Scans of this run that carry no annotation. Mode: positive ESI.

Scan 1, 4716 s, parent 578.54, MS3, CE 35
173.277	7
219.394	6
221.311	9
237.174	10
239.114	60
247.496	19
248.214	4
265.208	100
266.109	12
267.006	8
296.746	5
306.509	6
313.380	6
321.326	15
323.586	6
503.639	17
504.512	15
521.648	4

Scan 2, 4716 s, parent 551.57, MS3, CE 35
211.152	25
212.060	8
221.271	5
239.227	100
249.460	5
266.871	4
285.054	5
305.082	12
471.969	24

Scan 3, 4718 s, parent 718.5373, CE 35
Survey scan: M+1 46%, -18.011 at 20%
454.192	2
577.480	93
578.518	100
660.432	2
701.343	2

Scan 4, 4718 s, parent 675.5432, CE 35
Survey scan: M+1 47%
267.250	4
322.933	4
378.293	13
401.023	29
449.528	6
514.555	15
519.471	3
564.480	9
598.284	4
609.768	4
615.436	7
626.559	14
628.974	6
629.692	7
639.210	7
643.156	5
657.418	100
663.586	11

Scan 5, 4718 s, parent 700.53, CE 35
337.343	18
362.363	3
364.386	100
460.038	1
559.560	3
569.192	1
575.721	4
682.624	12
683.352	5

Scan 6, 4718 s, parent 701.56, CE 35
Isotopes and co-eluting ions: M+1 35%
310.345	2
337.390	14
357.923	1
362.202	2
363.396	2
364.311	100
365.361	38
520.758	1
621.524	2
634.992	1
642.911	1
683.133	8
683.822	24

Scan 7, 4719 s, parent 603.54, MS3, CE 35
194.994	3
233.058	4
242.937	5
247.024	23
263.283	8
265.384	100
275.147	19
285.240	6
321.703	11
323.565	5
339.459	46
389.280	8
451.485	7
524.736	29
529.270	20

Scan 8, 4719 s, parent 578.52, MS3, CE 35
176.951	5
181.035	2
205.389	3
206.176	2
219.095	4
237.398	3
239.031	38
247.253	23
248.419	5
249.182	3
265.186	100
266.240	13
313.137	5
320.245	2
321.419	2
503.485	25
504.581	6
521.548	5

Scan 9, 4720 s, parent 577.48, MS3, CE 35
212.799	4
214.679	4
219.436	3
221.284	4
223.317	4
237.370	13
238.966	37
247.340	19
265.282	100
279.188	6
297.121	7
313.447	8
321.527	6
359.812	10
367.356	10
503.201	4
503.949	5
521.511	10

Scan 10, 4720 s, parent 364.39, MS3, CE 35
266.376	100
284.305	1

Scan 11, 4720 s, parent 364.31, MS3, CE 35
266.333	100
267.254	2

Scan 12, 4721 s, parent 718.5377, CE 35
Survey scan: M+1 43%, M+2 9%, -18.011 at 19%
577.569	100
578.539	60
579.203	1

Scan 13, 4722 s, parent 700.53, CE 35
337.325	26
362.315	5
364.403	100
388.426	3
460.232	2
568.196	1
575.746	1
577.813	1
579.263	1
640.593	1
682.315	11
683.428	12

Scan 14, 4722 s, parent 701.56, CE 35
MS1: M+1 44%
266.295	9
314.159	2
337.341	21
338.285	5
362.296	4
364.297	100
365.317	41
388.380	2
560.617	2
575.563	4
576.682	2
626.886	2
642.420	4
652.509	2
682.862	11
683.571	8
684.201	9
692.255	3

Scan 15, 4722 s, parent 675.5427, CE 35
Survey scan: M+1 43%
270.281	11
338.316	7
351.406	12
372.228	5
437.291	13
492.558	6
532.542	11
546.340	5
552.724	10
574.654	17
585.904	26
589.245	9
594.131	13
604.816	8
635.304	13
647.403	10
657.546	22
658.455	100

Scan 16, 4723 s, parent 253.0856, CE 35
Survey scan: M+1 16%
81.088	5
98.962	6
103.039	7
104.885	5
111.063	6
121.057	8
128.920	15
133.936	8
151.113	100
154.949	6
179.087	6
192.968	18
197.099	22
207.255	25
210.896	6
217.276	42
225.073	26
235.294	87

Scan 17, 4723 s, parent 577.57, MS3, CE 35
177.279	7
179.000	7
191.545	5
221.182	14
237.319	14
239.104	28
247.093	5
265.333	100
267.441	19
285.604	8
303.322	32
313.570	5
522.670	12
575.209	4

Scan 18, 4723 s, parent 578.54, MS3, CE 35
163.006	8
165.437	7
195.217	17
220.416	8
221.218	28
223.220	16
237.639	8
238.993	68
240.054	9
247.417	54
248.809	14
265.264	100
266.479	18
295.079	15
321.574	14
322.501	14
403.576	15
503.782	31

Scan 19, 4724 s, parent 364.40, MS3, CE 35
219.397	1
266.416	100

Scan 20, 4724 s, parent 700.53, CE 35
268.989	2
337.367	21
362.429	1
364.310	100
388.242	3
539.480	1
559.510	1
570.420	1
682.331	6
683.240	10

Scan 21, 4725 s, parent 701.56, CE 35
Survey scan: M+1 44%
269.066	5
337.243	32
338.277	4
339.304	4
353.033	3
362.228	5
364.258	100
365.391	62
456.460	5
544.017	3
568.583	6
575.667	2
643.754	3
660.064	3
666.153	2
682.783	9
683.550	11
684.362	18

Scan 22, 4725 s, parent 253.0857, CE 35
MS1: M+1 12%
105.088	4
122.937	8
128.962	5
139.129	6
140.906	6
150.969	100
169.047	7
177.196	5
195.147	6
197.038	7
211.085	6
211.917	5
217.219	18
221.214	5
225.210	10
231.953	10
235.250	58
237.925	31

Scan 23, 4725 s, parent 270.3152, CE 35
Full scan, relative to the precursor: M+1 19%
84.988	51
140.856	21
156.052	25
183.102	23
224.011	100
252.309	87
253.002	17

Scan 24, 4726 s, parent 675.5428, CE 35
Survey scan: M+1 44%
367.081	12
443.797	23
448.396	18
450.681	12
496.567	9
503.207	9
520.813	13
528.271	8
535.602	59
578.734	24
588.510	16
606.751	14
609.019	18
611.408	24
634.128	23
655.111	14
657.882	70
658.685	100

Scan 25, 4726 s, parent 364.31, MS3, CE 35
266.398	100

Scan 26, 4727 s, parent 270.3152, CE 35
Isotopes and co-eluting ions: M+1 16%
112.863	7
136.042	4
138.889	13
140.137	9
141.073	23
149.973	4
155.926	5
172.110	10
184.081	15
186.216	9
192.128	12
195.230	5
204.151	8
216.170	15
229.252	4
229.892	5
252.186	100
253.257	11

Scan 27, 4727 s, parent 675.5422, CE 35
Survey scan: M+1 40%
295.134	6
351.844	7
417.489	31
463.450	11
480.473	6
526.990	7
535.658	8
539.456	9
569.091	8
605.707	7
609.062	8
613.306	8
626.530	9
637.926	29
641.218	9
642.747	6
657.370	84
658.563	100

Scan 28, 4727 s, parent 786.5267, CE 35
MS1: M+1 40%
468.510	3
481.914	1
601.592	100
639.701	1
704.886	2

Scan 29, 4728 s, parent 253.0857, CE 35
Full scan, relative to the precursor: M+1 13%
128.972	11
146.868	7
151.030	100
155.144	5
175.151	9
193.077	13
195.234	11
197.000	18
206.919	8
210.101	10
211.084	13
217.223	16
225.165	31
231.892	9
235.267	60
238.142	24
239.129	5
247.031	7

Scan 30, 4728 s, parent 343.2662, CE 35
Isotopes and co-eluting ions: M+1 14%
307.271	3
325.242	100

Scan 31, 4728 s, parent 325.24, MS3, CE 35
94.946	6
109.063	5
123.128	5
142.961	5
150.968	4
169.032	8
171.078	8
183.123	10
197.228	8
205.249	4
209.135	5
210.995	5
247.290	37
255.125	6
265.320	4
279.037	7
289.464	6
307.358	100

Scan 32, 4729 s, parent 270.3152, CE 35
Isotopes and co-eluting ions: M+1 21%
207.072	19
212.096	35
216.127	7
224.134	11
226.277	18
228.138	6
252.239	100
252.996	13

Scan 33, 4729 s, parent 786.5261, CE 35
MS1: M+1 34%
245.026	2
319.056	3
444.534	2
484.196	3
495.098	1
527.630	1
529.642	3
600.993	20
601.676	100
605.469	2
613.829	2
622.525	1
688.899	2
730.893	1
767.975	5
768.662	2
770.651	1

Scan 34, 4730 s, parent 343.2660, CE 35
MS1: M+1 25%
294.289	1
307.178	2
325.241	100

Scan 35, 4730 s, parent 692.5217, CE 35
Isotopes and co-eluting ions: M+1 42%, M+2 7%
335.405	2
476.381	2
492.411	1
535.256	3
549.513	1
551.618	46
552.595	100
615.487	1
657.719	2
671.549	3
675.280	9

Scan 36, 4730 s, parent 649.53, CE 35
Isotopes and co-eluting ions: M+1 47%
184.040	100
351.083	4
428.108	26
445.771	10
462.250	8
504.436	12
548.909	10
551.717	9
555.138	14
559.605	5
560.463	4
568.063	6
572.793	4
615.579	6
631.628	26

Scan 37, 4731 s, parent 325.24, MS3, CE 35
115.054	4
119.001	4
129.144	3
146.974	4
155.008	7
158.709	7
178.937	6
185.034	7
207.314	4
210.653	3
225.227	7
242.991	6
245.281	3
247.243	27
265.318	3
267.311	4
289.119	4
307.340	100

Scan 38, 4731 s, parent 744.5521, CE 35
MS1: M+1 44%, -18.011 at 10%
603.633	41
604.581	100
728.219	1

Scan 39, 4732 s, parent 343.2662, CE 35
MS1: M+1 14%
172.995	1
247.190	1
307.302	4
325.278	100

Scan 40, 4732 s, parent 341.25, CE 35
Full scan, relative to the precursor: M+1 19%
120.969	1
135.082	1
146.985	2
161.060	1
183.136	1
189.000	1
203.144	1
211.040	2
217.214	1
231.179	1
245.211	3
247.263	4
295.214	1
323.335	100

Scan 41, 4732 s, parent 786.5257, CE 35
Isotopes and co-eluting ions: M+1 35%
314.261	2
442.535	2
492.566	2
600.927	27
601.678	100
613.764	2
619.160	1
628.383	1
645.719	1
688.812	2
706.685	3
716.098	2
727.171	3
739.212	1
743.287	2

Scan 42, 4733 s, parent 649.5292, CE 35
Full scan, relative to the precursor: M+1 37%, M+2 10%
184.091	82
226.167	25
288.175	6
295.239	19
311.254	6
379.235	14
421.493	15
487.275	31
513.611	19
631.422	100

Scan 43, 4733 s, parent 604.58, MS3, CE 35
247.446	29
265.299	100
266.359	62
321.395	65
322.188	40
440.932	42

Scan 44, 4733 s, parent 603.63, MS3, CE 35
248.239	21
265.248	100
321.208	16
555.463	12

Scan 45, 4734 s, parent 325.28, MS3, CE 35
97.120	9
108.785	12
122.974	10
128.719	9
137.083	6
159.112	9
163.160	8
169.257	9
171.145	13
183.000	8
196.951	10
209.138	7
211.150	19
225.210	10
241.392	9
247.175	61
279.150	8
307.291	100

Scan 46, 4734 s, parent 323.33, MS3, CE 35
143.087	15
149.171	48
154.966	14
169.299	20
185.169	19
195.159	13
196.873	19
209.386	12
213.234	25
227.319	14
235.283	23
241.124	22
245.404	85
247.293	44
265.354	18
281.384	21
287.246	46
305.307	100

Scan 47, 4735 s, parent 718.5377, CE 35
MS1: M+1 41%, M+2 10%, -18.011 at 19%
577.491	100

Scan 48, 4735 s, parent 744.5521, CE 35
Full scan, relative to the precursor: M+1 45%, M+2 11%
444.218	1
603.871	22
604.596	100
727.111	2

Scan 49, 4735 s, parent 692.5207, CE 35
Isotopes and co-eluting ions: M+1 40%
551.482	100

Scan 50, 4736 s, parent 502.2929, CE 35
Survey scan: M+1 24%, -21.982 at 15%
287.332	2
361.391	100
441.278	5
456.255	1
459.294	3
484.196	50
493.695	1

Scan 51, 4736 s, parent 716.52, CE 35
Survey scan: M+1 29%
327.349	6
339.248	1
371.251	2
395.199	1
402.913	2
433.927	2
491.674	1
575.576	100
617.850	2
655.477	1
663.337	1
681.435	1
698.517	4
699.305	2

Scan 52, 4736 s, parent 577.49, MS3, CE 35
167.279	3
177.159	5
205.186	8
219.192	3
235.214	3
237.287	8
238.472	4
239.128	38
247.158	19
251.411	10
265.237	100
267.351	4
303.203	10
321.185	8
339.401	2
340.316	4
503.504	15
521.329	5

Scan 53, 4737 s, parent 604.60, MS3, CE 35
172.975	8
178.019	9
245.099	8
247.347	27
265.184	100
266.260	57
304.616	6
321.429	7
324.507	11
339.417	23
340.507	4
433.490	10
441.255	10
529.657	23
548.667	5
568.928	9

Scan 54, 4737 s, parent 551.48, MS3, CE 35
165.131	8
211.121	25
221.185	14
239.092	100
240.971	5
248.522	18
253.008	6
286.411	28
295.493	10
297.415	8
315.576	10

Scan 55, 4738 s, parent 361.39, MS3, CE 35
104.940	15
120.877	14
130.966	26
143.045	15
146.989	21
149.075	9
156.987	13
159.237	11
161.230	10
173.005	20
175.115	38
187.177	12
189.061	12
199.194	37
201.302	11
203.292	39
269.318	100
287.359	16

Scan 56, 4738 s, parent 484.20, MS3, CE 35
158.848	3
161.190	5
173.332	4
179.114	9
234.193	2
269.342	5
287.243	10
295.362	4
325.285	2
330.321	10
346.658	3
357.372	5
413.946	4
438.273	2
441.398	100

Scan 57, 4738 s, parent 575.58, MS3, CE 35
175.090	6
191.126	10
201.126	17
237.273	23
247.172	17
265.562	23
293.400	11
311.356	22
313.641	8
319.625	6
321.190	13
339.246	100
347.285	15
489.488	10
501.561	26

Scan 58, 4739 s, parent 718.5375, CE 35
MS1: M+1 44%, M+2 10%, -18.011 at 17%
576.988	20
577.590	100

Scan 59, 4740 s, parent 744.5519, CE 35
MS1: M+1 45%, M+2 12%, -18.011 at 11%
339.321	2
490.340	1
603.110	15
603.735	100
722.475	8
727.209	2

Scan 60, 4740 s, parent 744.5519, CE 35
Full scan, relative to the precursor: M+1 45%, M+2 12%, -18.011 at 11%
582.974	2
599.404	2
603.703	30
604.603	100
665.266	2

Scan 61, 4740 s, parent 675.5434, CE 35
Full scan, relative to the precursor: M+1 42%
276.862	4
299.364	18
328.991	9
336.382	13
357.098	3
360.248	11
364.232	5
383.430	13
425.802	7
562.388	4
639.206	11
645.492	11
656.424	13
657.457	100

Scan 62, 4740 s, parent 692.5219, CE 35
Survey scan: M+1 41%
549.413	2
550.426	3
551.495	100
552.097	1
612.495	1
674.681	2

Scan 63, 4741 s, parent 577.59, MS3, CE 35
187.004	3
231.485	4
237.217	5
238.967	17
241.639	3
245.282	5
247.173	12
265.368	100
285.467	6
312.467	5
313.450	3
321.489	7
339.341	2
340.298	13
385.302	3
447.636	2
503.644	2
521.330	5

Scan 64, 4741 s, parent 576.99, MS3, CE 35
164.854	2
177.252	3
187.302	3
207.390	2
237.168	12
239.101	29
247.294	19
265.340	100
266.077	3
267.361	7
294.799	3
297.330	3
303.448	2
312.425	2
321.430	20
391.772	2
502.471	2
503.706	9

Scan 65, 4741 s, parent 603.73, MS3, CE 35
177.230	2
179.223	3
212.953	1
245.338	2
247.290	6
262.988	1
265.291	100
285.363	4
303.528	4
308.749	2
321.425	1
323.427	5
339.337	42
397.518	1
501.343	3
529.469	6
567.706	2
574.754	4

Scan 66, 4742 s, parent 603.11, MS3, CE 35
175.130	2
187.020	2
196.867	3
207.004	2
223.508	3
247.233	14
265.377	100
321.498	15
322.984	3
339.450	13
375.526	2
381.451	2
413.445	3
429.743	3
431.233	6
445.332	10
511.292	5
529.373	9

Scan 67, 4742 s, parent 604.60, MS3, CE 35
190.978	4
192.025	9
203.008	3
247.139	6
248.331	5
265.302	100
266.311	88
321.391	5
322.265	8
324.051	3
339.386	29
340.623	26
348.941	14
410.742	2
529.070	6
530.567	26

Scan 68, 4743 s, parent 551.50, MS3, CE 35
167.034	36
238.890	58
239.766	12
376.404	11
460.721	100

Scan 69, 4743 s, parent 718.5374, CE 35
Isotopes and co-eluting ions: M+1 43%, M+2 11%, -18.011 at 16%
577.477	100
603.409	1
636.452	1

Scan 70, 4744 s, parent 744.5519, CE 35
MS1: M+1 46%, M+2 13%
603.519	100
727.352	1

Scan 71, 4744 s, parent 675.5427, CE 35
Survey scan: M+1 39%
198.880	9
255.275	5
311.296	5
329.345	8
340.122	11
395.233	7
504.484	4
518.048	6
562.566	11
571.795	16
577.520	15
598.059	7
613.414	5
622.205	6
633.004	6
651.875	5
657.552	100
658.469	7

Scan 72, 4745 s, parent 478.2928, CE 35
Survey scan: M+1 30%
337.342	100
460.256	7

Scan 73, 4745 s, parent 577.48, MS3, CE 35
179.294	3
194.899	4
213.054	3
237.123	27
238.674	28
239.276	14
247.195	30
265.257	100
267.182	4
294.380	3
303.251	6
321.293	9
339.483	5
396.250	3
446.502	4
502.698	5
503.759	5
558.423	8

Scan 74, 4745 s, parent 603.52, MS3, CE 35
192.969	2
209.207	2
247.156	18
250.619	2
265.222	100
279.453	7
303.161	5
318.327	3
319.271	13
321.267	13
339.411	29
340.434	2
341.371	2
343.271	3
387.290	4
493.724	2
512.086	4
529.645	26

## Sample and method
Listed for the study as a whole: food metagenome, blank sample
Acquired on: LTQ-FT (Thermo Fisher Scientific)
Sample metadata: food: Cheeses (processed); organism: food metagenome
Title: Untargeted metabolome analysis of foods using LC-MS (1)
